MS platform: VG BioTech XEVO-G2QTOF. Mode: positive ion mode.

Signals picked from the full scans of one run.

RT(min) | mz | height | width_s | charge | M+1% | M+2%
11.69 | 565.161 | 1.3e2 | 4 | - | - | -
11.70 | 612.497 | 1.9e2 | 5 | 1 | 52 | -
11.70 | 723.465 | 1.3e2 | 7 | - | - | -
11.70 | 365.180 | 1.2e2 | 7 | - | - | -
11.71 | 723.475 | 1.5e2 | 7 | - | - | -
11.71 | 333.165 | 1.4e2 | 6 | - | - | -
11.71 | 363.164 | 2.2e2 | 6 | - | - | -
11.71 | 102.090 | 1.9e2 | 8 | - | - | -
11.71 | 115.087 | 1.4e2 | 6 | - | - | -
11.71 | 509.223 | 1.4e2 | 12 | - | - | -
11.71 | 370.409 | 1.2e2 | 8 | - | - | -
11.72 | 568.471 | 3.7e2 | 4 | - | - | -
11.72 | 182.190 | 3.1e2 | 11 | - | - | -
11.72 | 381.162 | 2.7e2 | 8 | - | - | -
11.72 | 284.332 | 2.2e2 | 22 | - | - | -
11.72 | 855.584 | 1.7e2 | 7 | - | - | -
11.72 | 397.174 | 1.7e2 | 9 | - | - | -
11.72 | 375.208 | 1.6e2 | 6 | - | - | -
11.75 | 251.186 | 2.8e2 | 5 | - | - | -
11.75 | 701.405 | 1.7e2 | 6 | - | - | -
11.76 | 809.543 | 4.0e2 | 4 | - | - | -
11.76 | 590.415 | 2.7e2 | 5 | - | - | -
11.76 | 565.143 | 2.3e2 | 5 | - | - | -
11.76 | 189.964 | 2.3e2 | 5 | - | - | -
11.76 | 413.174 | 2.1e2 | 17 | - | - | -
11.76 | 391.281 | 2.0e2 | 5 | - | - | -
11.76 | 273.107 | 1.4e2 | 6 | - | - | -
11.76 | 379.150 | 1.4e2 | 6 | - | - | -
11.76 | 138.090 | 1.3e2 | 3 | - | - | -
11.76 | 383.187 | 1.3e2 | 8 | - | - | -
11.77 | 853.578 | 3.4e2 | 6 | - | - | -
11.77 | 638.413 | 3.4e2 | 4 | 1 | 29 | -
11.77 | 189.958 | 2.2e2 | 6 | - | - | -
11.77 | 79.021 | 1.9e2 | 9 | - | - | -
11.77 | 509.235 | 1.7e2 | 6 | - | - | -
11.77 | 353.209 | 4.0e2 | 9 | - | - | -
11.77 | 251.178 | 1.7e2 | 3 | - | - | -
11.77 | 679.453 | 1.4e2 | 4 | - | - | -
11.78 | 234.962 | 2.5e2 | 5 | - | - | -
11.78 | 420.319 | 1.6e2 | 7 | - | - | -
11.78 | 321.138 | 1.2e2 | 5 | - | - | -
11.78 | 142.121 | 1.2e2 | 13 | - | - | -
11.78 | 382.169 | 1.2e2 | 5 | - | - | -
11.79 | 236.963 | 2.6e2 | 6 | - | - | -
11.79 | 501.363 | 2.4e2 | 3 | - | - | -
11.79 | 235.137 | 1.8e2 | 4 | - | - | -
11.79 | 251.197 | 1.8e2 | 2 | - | - | -
11.80 | 853.550 | 2.7e2 | 2 | - | - | -
11.80 | 142.099 | 2.0e2 | 9 | - | - | -
11.80 | 236.958 | 1.9e2 | 19 | - | - | -
11.80 | 399.179 | 1.8e2 | 3 | - | - | -
11.80 | 565.148 | 1.7e2 | 2 | - | - | -
11.80 | 723.488 | 1.4e2 | 5 | - | - | -
11.81 | 277.105 | 1.7e2 | 4 | - | - | -
11.82 | 353.205 | 2.7e2 | 6 | - | - | -
11.82 | 170.098 | 2.1e2 | 8 | - | - | -
11.82 | 236.137 | 1.8e2 | 3 | - | - | -
11.82 | 275.125 | 1.6e2 | 6 | - | - | -
11.82 | 370.404 | 1.4e2 | 3 | - | - | -
11.83 | 638.398 | 1.7e2 | 3 | - | - | -
11.84 | 254.154 | 4.0e2 | 4 | - | - | -
11.84 | 399.199 | 2.1e2 | 7 | - | - | -
11.84 | 589.410 | 1.9e2 | 3 | - | - | -
11.85 | 853.564 | 1.7e2 | 3 | - | - | -
11.85 | 148.932 | 1.4e2 | 9 | - | - | -
11.85 | 236.967 | 2.7e2 | 7 | - | - | -
11.85 | 275.133 | 2.3e2 | 5 | - | - | -
11.85 | 111.089 | 2.0e2 | 5 | - | - | -
11.85 | 128.106 | 1.4e2 | 6 | - | - | -
11.85 | 369.207 | 1.2e2 | 16 | - | - | -
11.86 | 429.248 | 1.7e2 | 6 | - | - | -
11.86 | 247.114 | 1.6e2 | 4 | - | - | -
11.87 | 284.334 | 3.5e2 | 5 | - | - | -
11.87 | 231.101 | 3.3e2 | 4 | - | - | -
11.87 | 103.131 | 1.7e2 | 14 | - | - | -
11.87 | 100.113 | 1.5e2 | 6 | - | - | -
11.90 | 331.152 | 1.7e2 | 10 | - | - | -
11.90 | 347.172 | 1.6e2 | 6 | - | - | -
11.90 | 433.332 | 1.4e2 | 10 | - | - | -
11.90 | 722.495 | 1.3e2 | 4 | - | - | -
11.91 | 363.158 | 3.2e2 | 10 | - | - | -
11.91 | 235.179 | 2.7e2 | 17 | - | - | -
11.91 | 365.177 | 2.0e2 | 2 | - | - | -
11.91 | 633.436 | 1.5e2 | 5 | - | - | -
11.91 | 525.249 | 1.5e2 | 4 | - | - | -
11.92 | 182.192 | 2.5e2 | 11 | - | - | -
11.92 | 111.094 | 1.9e2 | 12 | - | - | -
11.92 | 385.191 | 1.3e2 | 3 | - | - | -
11.93 | 234.958 | 3.3e2 | 5 | - | - | -
11.93 | 353.210 | 3.3e2 | 5 | - | - | -
11.93 | 86.079 | 2.0e2 | 3 | - | - | -
11.93 | 222.845 | 1.6e2 | 6 | - | - | -
11.94 | 121.065 | 3.8e2 | 4 | - | - | -
11.94 | 242.280 | 2.7e2 | 7 | - | - | -
11.94 | 129.063 | 1.6e2 | 7 | - | - | -
11.95 | 254.154 | 3.8e2 | 6 | - | - | -
11.95 | 251.187 | 3.4e2 | 4 | - | - | -
11.95 | 231.097 | 2.9e2 | 2 | - | - | -
11.95 | 102.074 | 1.8e2 | 4 | - | - | -
11.95 | 882.631 | 1.7e2 | 6 | - | - | -
11.95 | 112.086 | 1.5e2 | 8 | - | - | -
11.95 | 526.323 | 1.2e2 | 5 | - | - | -
11.96 | 234.961 | 3.1e2 | 7 | - | - | -
11.96 | 347.185 | 2.9e2 | 12 | - | - | -
11.96 | 369.198 | 1.8e2 | 8 | - | - | -
11.96 | 111.020 | 1.7e2 | 2 | - | - | -
11.96 | 191.959 | 1.5e2 | 6 | - | - | -
11.96 | 509.224 | 1.3e2 | 7 | - | - | -
11.97 | 926.633 | 4.2e2 | 6 | - | - | -
11.97 | 383.177 | 1.6e2 | 3 | - | - | -
11.97 | 222.852 | 1.3e2 | 4 | - | - | -
11.97 | 136.019 | 1.3e2 | 6 | - | - | -
11.97 | 295.223 | 1.2e2 | 7 | - | - | -
11.98 | 337.215 | 2.8e2 | 5 | - | - | -
11.98 | 122.095 | 1.2e2 | 10 | - | - | -
11.98 | 731.140 | 1.2e2 | 17 | - | - | -
11.98 | 565.154 | 1.2e2 | 6 | - | - | -
11.99 | 926.617 | 3.6e2 | 5 | 1 | 42 | -
11.99 | 381.169 | 1.8e2 | 5 | - | - | -
11.99 | 191.963 | 1.3e2 | 7 | - | - | -
11.99 | 100.075 | 1.3e2 | 6 | - | - | -
11.99 | 391.291 | 1.2e2 | 7 | - | - | -
11.99 | 882.606 | 3.8e2 | 7 | 1 | 42 | -
11.99 | 150.932 | 1.9e2 | 4 | - | - | -
11.99 | 275.119 | 1.7e2 | 4 | - | - | -
11.99 | 273.170 | 1.6e2 | 12 | - | - | -
11.99 | 391.281 | 1.5e2 | 9 | - | - | -
11.99 | 116.104 | 1.2e2 | 10 | - | - | -
12.00 | 795.553 | 3.0e2 | 4 | - | - | -
12.00 | 187.126 | 2.4e2 | 9 | - | - | -
12.00 | 275.125 | 2.2e2 | 5 | - | - | -
12.00 | 816.643 | 1.8e2 | 7 | - | - | -
12.03 | 684.563 | 3.4e2 | 6 | 1 | 48 | -
12.03 | 882.577 | 3.1e2 | 6 | - | - | -
12.03 | 925.651 | 2.8e2 | 8 | - | - | -
12.03 | 728.591 | 2.7e2 | 6 | - | - | -
12.03 | 504.302 | 2.0e2 | 3 | - | - | -
12.03 | 860.646 | 1.9e2 | 3 | - | - | -
12.03 | 142.122 | 1.5e2 | 7 | - | - | -
12.03 | 795.534 | 1.3e2 | 7 | - | - | -
12.03 | 142.099 | 1.3e2 | 6 | - | - | -
12.04 | 684.547 | 3.8e2 | 4 | - | - | -
12.04 | 751.520 | 1.9e2 | 4 | - | - | -
12.04 | 385.122 | 1.5e2 | 7 | - | - | -
12.04 | 663.449 | 1.3e2 | 5 | - | - | -
12.05 | 529.385 | 3.5e2 | 4 | - | - | -
12.05 | 772.604 | 3.4e2 | 3 | - | - | -
12.05 | 242.288 | 2.8e2 | 5 | - | - | -
12.05 | 860.663 | 2.1e2 | 6 | - | - | -
12.05 | 530.393 | 2.1e2 | 2 | - | - | -
12.05 | 189.960 | 2.0e2 | 9 | - | - | -
12.05 | 707.488 | 1.7e2 | 8 | - | - | -
12.06 | 794.554 | 4.4e2 | 4 | - | - | -
12.06 | 772.627 | 2.4e2 | 7 | - | - | -
12.06 | 251.181 | 1.7e2 | 5 | - | - | -
12.06 | 351.186 | 1.6e2 | 5 | - | - | -
12.06 | 750.553 | 1.4e2 | 5 | - | - | -
12.07 | 574.424 | 1.6e2 | 5 | - | - | -
12.07 | 100.114 | 1.2e2 | 2 | - | - | -
12.07 | 290.150 | 1.2e2 | 5 | - | - | -
12.07 | 335.197 | 4.4e2 | 3 | - | - | -
12.07 | 251.189 | 2.4e2 | 4 | - | - | -
12.07 | 349.187 | 1.8e2 | 6 | - | - | -
12.07 | 337.203 | 1.5e2 | 6 | - | - | -
12.07 | 464.430 | 1.3e2 | 3 | - | - | -
12.07 | 525.242 | 1.2e2 | 8 | - | - | -
12.08 | 640.531 | 3.0e2 | 4 | 1 | 47 | -
12.08 | 355.411 | 2.2e2 | 2 | - | - | -
12.08 | 705.470 | 2.2e2 | 7 | 1 | 44 | -
12.08 | 508.462 | 1.8e2 | 3 | - | - | -
12.08 | 179.063 | 1.4e2 | 3 | - | - | -
12.08 | 721.493 | 1.3e2 | 3 | - | - | -
12.08 | 273.162 | 1.2e2 | 3 | - | - | -
12.09 | 170.093 | 2.9e2 | 4 | - | - | -
12.09 | 235.185 | 2.2e2 | 3 | - | - | -
12.09 | 182.185 | 1.8e2 | 6 | - | - | -
12.09 | 794.517 | 1.5e2 | 8 | - | - | -
12.09 | 246.121 | 1.2e2 | 3 | - | - | -
12.10 | 485.360 | 3.8e2 | 6 | - | - | -
12.10 | 284.329 | 2.7e2 | 12 | - | - | -
12.10 | 441.343 | 2.0e2 | 6 | - | - | -
12.10 | 102.073 | 1.8e2 | 2 | - | - | -
12.10 | 381.166 | 1.6e2 | 4 | - | - | -
12.10 | 255.162 | 1.3e2 | 3 | - | - | -
12.10 | 116.104 | 1.2e2 | 7 | - | - | -
12.10 | 88.075 | 1.2e2 | 3 | - | - | -
12.10 | 142.125 | 1.2e2 | 4 | - | - | -
12.11 | 349.181 | 4.2e2 | 10 | - | - | -
12.11 | 254.150 | 4.2e2 | 6 | - | - | -
12.11 | 706.491 | 2.4e2 | 3 | - | - | -
12.11 | 441.328 | 2.3e2 | 6 | - | - | -
12.11 | 187.124 | 2.1e2 | 7 | - | - | -
12.11 | 170.100 | 1.6e2 | 10 | - | - | -
12.11 | 729.592 | 1.6e2 | 4 | - | - | -
12.11 | 574.414 | 1.5e2 | 4 | - | - | -
12.11 | 492.455 | 1.5e2 | 4 | - | - | -
12.11 | 279.098 | 1.3e2 | 4 | - | - | -
12.11 | 441.337 | 1.6e2 | 8 | - | - | -
12.11 | 149.021 | 1.6e2 | 6 | - | - | -
12.11 | 370.407 | 1.5e2 | 2 | - | - | -
